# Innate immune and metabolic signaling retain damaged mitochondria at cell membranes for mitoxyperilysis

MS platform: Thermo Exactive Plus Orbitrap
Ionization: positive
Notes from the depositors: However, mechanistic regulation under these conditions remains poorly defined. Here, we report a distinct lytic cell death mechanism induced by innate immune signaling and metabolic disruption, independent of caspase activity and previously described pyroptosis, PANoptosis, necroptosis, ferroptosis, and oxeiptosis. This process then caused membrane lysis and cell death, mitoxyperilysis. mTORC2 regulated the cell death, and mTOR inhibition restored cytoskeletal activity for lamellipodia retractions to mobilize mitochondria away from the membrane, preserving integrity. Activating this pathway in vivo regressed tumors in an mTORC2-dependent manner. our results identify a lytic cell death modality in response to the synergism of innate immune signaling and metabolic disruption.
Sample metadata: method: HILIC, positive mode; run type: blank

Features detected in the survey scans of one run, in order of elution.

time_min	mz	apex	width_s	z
8.92	286.1641	1.3e5	12	-
8.92	714.0618	1.1e5	68	-
8.92	71.0370	9.2e4	80	-
8.92	189.0576	8.9e4	56	-
8.92	554.0554	8.4e4	24	-
8.92	100.0505	8.3e4	32	-
8.96	585.3735	7.9e5	29	1
8.96	151.0964	5.8e5	32	-
8.96	293.1901	5.6e5	12	2
8.96	283.1744	3.8e5	29	-
8.96	173.0784	3.7e5	34	-
8.96	476.3058	3.7e5	15	-
8.96	299.1607	1.6e5	15	-
8.96	261.0976	9.3e4	19	-
9.00	344.2058	1.3e6	12	1
9.00	138.0913	8.7e5	49	1
9.00	261.1302	5.4e5	32	1
9.00	129.0545	5.3e5	15	-
9.00	300.2008	3.9e5	27	-
9.00	321.1299	3.6e5	12	-
9.00	147.0651	3.3e5	15	-
9.00	119.0855	3.2e5	29	-
9.00	242.1382	3.1e5	17	-
9.00	316.1746	2.2e5	12	-
9.00	107.0854	1.8e5	15	-
9.00	111.0440	1.2e5	27	-
9.00	69.0335	1.1e5	27	-
9.00	155.0701	9.4e4	208	-
9.00	281.1378	8.5e4	19	-
9.00	298.1852	8.0e4	121	-
9.04	271.2625	1.5e6	10	1
9.04	85.0396	1.5e6	10	-
9.04	99.0552	7.8e5	10	-
9.04	163.0981	5.4e5	10	-
9.04	297.2779	4.0e5	10	-
9.04	100.0630	3.4e5	17	-
9.04	305.1562	2.6e5	34	-
9.04	72.0682	2.3e5	17	-
9.04	160.0967	1.4e5	19	-
9.04	163.1882	1.4e5	27	-
9.04	161.0821	1.3e5	17	-
9.04	445.1847	1.1e5	15	-
9.04	168.1229	8.0e4	29	-
9.08	344.2268	2.7e5	27	-
9.08	153.1133	1.4e5	24	-
9.08	146.1175	1.4e5	19	-
9.08	520.3322	1.3e5	15	-
9.08	192.1243	1.1e5	46	-
9.08	150.1025	9.4e4	15	-
9.08	349.1823	8.5e4	22	-
9.08	327.2004	8.1e4	27	-
9.16	127.0614	2.1e5	24	-
9.16	151.0978	1.9e5	24	-
9.16	178.1087	1.2e5	56	-
9.16	152.0566	7.7e4	122	-
9.20	217.1068	9.3e4	66	-
9.20	234.0403	7.9e4	107	-
9.24	446.0529	3.3e5	20	-
9.24	391.0525	3.1e5	17	-
9.24	444.0559	3.0e5	17	-
9.24	393.0496	2.6e5	66	-
9.24	448.0499	2.4e5	17	-
9.24	344.0405	2.0e5	83	-
9.24	143.1259	1.8e5	383	-
9.24	489.1490	1.5e5	90	-
9.24	132.1019	1.4e5	17	-
9.24	450.0470	1.0e5	24	-
9.24	707.0733	9.8e4	80	-
9.24	554.0550	8.2e4	20	-
9.24	322.1307	8.0e4	107	-
9.24	552.0597	7.9e4	12	-
9.24	497.0592	7.8e4	12	-
9.24	501.0530	7.6e4	12	-
9.28	228.1590	9.5e4	22	-
9.28	499.0561	8.7e4	80	-
9.32	81.0447	1.1e6	10	-
9.32	85.0396	6.3e5	15	-
9.32	136.0215	3.9e5	422	-
9.32	228.1784	2.6e5	41	-
9.32	219.0680	8.5e4	105	-
9.36	90.0630	4.6e5	78	-
9.36	285.2278	4.1e5	12	-
9.36	249.1566	1.3e5	39	-
9.36	185.0807	1.2e5	205	-
9.36	137.0960	9.8e4	122	-
9.36	213.1119	9.3e4	41	-
9.36	476.3058	7.6e4	22	-
9.40	384.7710	8.9e5	22	2
9.40	113.0708	4.5e5	37	-
9.40	213.1959	4.1e5	88	1
9.40	526.3607	4.0e5	22	2
9.40	123.0682	3.9e5	17	-
9.40	121.0396	3.7e5	17	-
9.40	254.2221	3.3e5	105	-
9.40	212.1180	2.7e5	44	-
9.40	157.1699	1.5e5	78	-
9.40	140.9034	1.4e5	88	-
9.40	180.8730	1.3e5	54	-
9.40	351.2423	1.1e5	24	-
9.40	152.0706	9.8e4	105	-
9.40	106.0862	8.3e4	56	-
9.40	266.1048	8.0e4	122	-
9.40	718.0199	7.9e4	181	-
9.40	214.1435	7.7e4	22	-
9.40	484.7874	7.6e4	19	-
9.45	130.1590	5.1e5	165	-
9.45	343.0047	3.6e5	256	-
9.45	139.0502	2.3e5	22	-
9.45	341.0076	1.9e5	227	-
9.45	183.0991	1.3e5	93	-
9.45	346.9987	1.3e5	242	-
9.49	445.6351	2.0e5	22	3
9.49	138.9064	2.0e5	85	-
9.49	521.3347	1.7e5	32	-
9.49	183.9958	1.2e5	269	-
9.49	667.9488	1.1e5	17	2
9.49	139.0752	1.0e5	19	-
9.49	290.0017	1.0e5	154	-
9.49	340.2585	8.1e4	17	-
9.49	284.3304	7.7e4	80	-
9.53	156.1018	1.1e5	32	-
9.57	217.1194	1.9e5	46	-
9.57	86.0838	1.0e5	34	-
9.61	142.0862	4.0e5	17	-
9.61	103.0865	2.6e5	22	-
9.61	256.8201	2.5e5	103	-
9.61	163.0786	1.3e5	39	-
9.61	146.0923	1.3e5	59	-
9.61	174.1123	1.1e5	24	-
9.61	100.0504	7.8e4	19	-
9.61	314.7785	7.8e4	98	-
9.65	199.0010	9.2e5	37	1
9.65	157.9746	7.2e5	37	-
9.65	123.0682	6.1e5	12	-
9.65	346.1307	2.3e5	93	-
9.65	112.0756	2.2e5	68	-
9.65	247.0933	1.9e5	41	-
9.65	364.1412	1.9e5	112	-
9.65	106.0418	1.7e5	63	-
9.65	175.9851	1.3e5	37	-
9.69	485.3578	3.5e5	61	1
9.69	159.9700	2.3e5	37	-
9.69	337.1416	2.3e5	237	-
9.69	139.9878	2.3e5	39	-
9.69	125.0653	1.8e5	68	-
9.69	174.9566	1.4e5	39	-
9.69	141.9833	1.0e5	46	-
9.73	315.1430	1.1e6	15	1
9.73	199.1803	6.5e5	51	1
9.73	297.1325	6.1e5	19	1
9.73	337.1248	2.3e5	15	-
9.73	459.1641	1.3e5	17	-
9.73	477.1747	1.0e5	19	-
9.73	139.0752	1.0e5	15	-
9.73	182.0811	7.8e4	27	-
9.77	240.2066	8.8e5	46	1
9.77	133.0647	5.5e5	22	1
9.77	103.9555	3.0e5	54	-
9.77	312.1546	1.5e5	139	-
9.77	116.1433	1.4e5	88	-
9.77	123.9643	1.4e5	56	-
9.77	191.1276	1.2e5	427	-
9.77	151.0751	9.7e4	49	-
9.77	327.1065	8.9e4	24	-
9.81	358.2690	2.1e5	15	-
9.81	343.2581	1.9e5	15	-
9.81	105.9537	1.4e5	41	-
9.81	249.2055	1.1e5	415	-
9.85	123.0682	5.6e5	12	-
9.85	72.0808	4.2e5	107	-
9.85	290.1047	1.6e5	85	-
9.85	143.1542	1.4e5	46	-
9.89	293.1901	7.4e5	22	2
9.89	121.9661	2.6e5	54	-
9.89	140.9592	1.4e5	51	-
9.89	155.1177	8.7e4	154	-
9.93	182.1902	7.1e5	27	1
9.93	125.0709	4.5e5	24	-
9.97	316.2110	2.3e5	22	-
9.97	183.1491	2.1e5	10	-
9.97	139.0752	1.1e5	10	-
9.97	191.1056	7.8e4	22	-
9.97	197.1647	7.5e4	54	-
10.01	82.9448	8.7e5	100	-
10.01	123.0683	4.9e5	37	-
10.01	345.0017	3.0e5	232	-
10.01	254.8231	2.1e5	100	-
10.01	196.8649	2.0e5	95	-
10.01	343.1983	1.6e5	29	-
10.01	181.9987	1.4e5	159	-
10.01	163.1105	8.2e4	64	-
10.05	90.0630	4.8e5	22	-
10.05	203.0912	2.1e5	15	-
10.05	198.8620	2.0e5	93	-
10.05	61.0398	1.9e5	34	-
10.05	258.8172	1.5e5	93	3
10.05	290.2682	1.0e5	54	-
10.05	164.0835	8.9e4	29	-
10.10	102.0994	2.0e5	390	-
10.10	176.1433	1.6e5	24	-
